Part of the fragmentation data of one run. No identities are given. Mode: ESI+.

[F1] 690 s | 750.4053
major, >15% | 709.3840	710.3837	711.3826
minor, <15% | 181.0862	183.1016	218.9129	223.0984	270.9516	291.1926	293.1677	309.1714	349.2058	425.2005	712.3930

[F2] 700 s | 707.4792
major, >15% | 639.4888	640.4935	641.4944
minor, <15% | 237.1099	249.1078	311.1400	335.1726	381.2175	393.1725	421.2024	438.2372	495.2673	551.3342	607.3726

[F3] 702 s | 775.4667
major, >15% | 639.4915	640.4949
minor, <15% | 90.9825	137.0580	221.0952	222.0800	302.1740	310.1761	357.1708	403.1972	570.2725	641.4992	735.0541	773.4371

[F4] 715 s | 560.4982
major, >15% | 560.4949
minor, <15% | 139.1177	189.0561	195.1002	205.1223	217.1221	221.0574	221.1495	237.1129	252.0951	253.0717	264.2669	274.1038	321.1968

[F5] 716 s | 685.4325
major, >15% | 685.4310
minor, <15% | 153.0500	165.0422	176.0719	181.0803	205.1446	235.1310	237.1091	335.1929	342.1287	481.2589	541.2673	561.4620	683.3470

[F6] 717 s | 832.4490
major, >15% | 158.9659	226.9526
minor, <15% | 85.0745	227.9540	230.9745	237.1078	270.9756	291.1524	293.1377	294.9382	295.1496	409.2069	560.4486	560.4915

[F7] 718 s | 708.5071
major, >15% | 495.2629	551.3279	552.3442	607.3883	608.3848	639.4941	663.4537	664.4509
minor, <15% | 363.1729	439.2025	496.2641	607.3235	609.3935	640.4947

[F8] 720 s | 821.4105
major, >15% | 685.4303	686.4401
minor, <15% | 146.9625	148.9878	153.0545	161.0179	162.0906	175.1371	216.9218	227.0278	319.2588	325.1582	687.4438	756.5494

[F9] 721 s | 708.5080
major, >15% | 495.2643	496.2649	551.3254	552.3295	607.3891	608.3947	663.4514	664.4547
minor, <15% | 439.2053	553.3289	607.3072	609.3955	639.4918	665.4570

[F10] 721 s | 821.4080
major, >15% | 685.4274	686.4348
minor, <15% | 156.1401	157.0834	162.9975	216.9193	221.1119	311.9341	337.1605	391.1900	521.2379	544.8524	685.6545	687.4338

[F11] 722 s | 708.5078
major, >15% | 495.2641	496.2651	551.3241	552.3273	607.3891	608.3961	663.4505	664.4498
minor, <15% | 439.1960	496.2086	497.2667	553.3271	609.3964	665.4653

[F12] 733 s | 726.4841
major, >15% | 685.4298	686.4312
minor, <15% | 123.0438	176.0779	179.0781	196.0736	226.9310	226.9541	247.0095	261.1868	319.1169	325.1382	385.0296	687.4446

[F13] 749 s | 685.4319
major, >15% | 615.4905	685.4348
minor, <15% | 97.0610	123.0455	237.1086	238.1141	323.1446	380.2091	391.1722	397.2277	439.2262	483.2741	616.4930	617.5023

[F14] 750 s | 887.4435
major, >15% | 158.9638	226.9512
minor, <15% | 90.9828	134.9917	139.0766	183.2105	197.0420	221.9944	227.9531	249.1166	294.9346	325.1561	375.2774	424.0484

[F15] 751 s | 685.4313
major, >15% | 615.4960	685.4348
minor, <15% | 90.9814	96.0616	195.0992	280.1588	295.1114	321.1358	325.2104	365.1991	483.2242	483.2830	616.4950	617.5119

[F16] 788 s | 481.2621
major, >15% | 156.9645	449.2379	451.2514	481.2645
minor, <15% | 123.0856	124.9445	209.0780	237.1124	253.1651	265.9743	295.1553	309.1692	353.1932	479.2346

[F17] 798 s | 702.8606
major, >15% | 158.9662	226.9515	362.9210
minor, <15% | 95.0896	184.0697	200.9520	227.9529	282.8837	294.9415	336.9234	363.9272	368.8957	378.9201	430.9136

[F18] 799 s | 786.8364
major, >15% | 158.9675	184.0726	226.9513	310.9268	378.9118
minor, <15% | 174.9529	200.9569	227.9561	242.9361	311.9270	362.9250	448.9525	514.8865	784.5736

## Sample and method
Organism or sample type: Mus musculus
MS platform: maXis 4G
Extract: methanol-water (7:3)
Material: ileum
Treatment: taurocholic acid gavage
Dataset: Bile acids gavage experiment
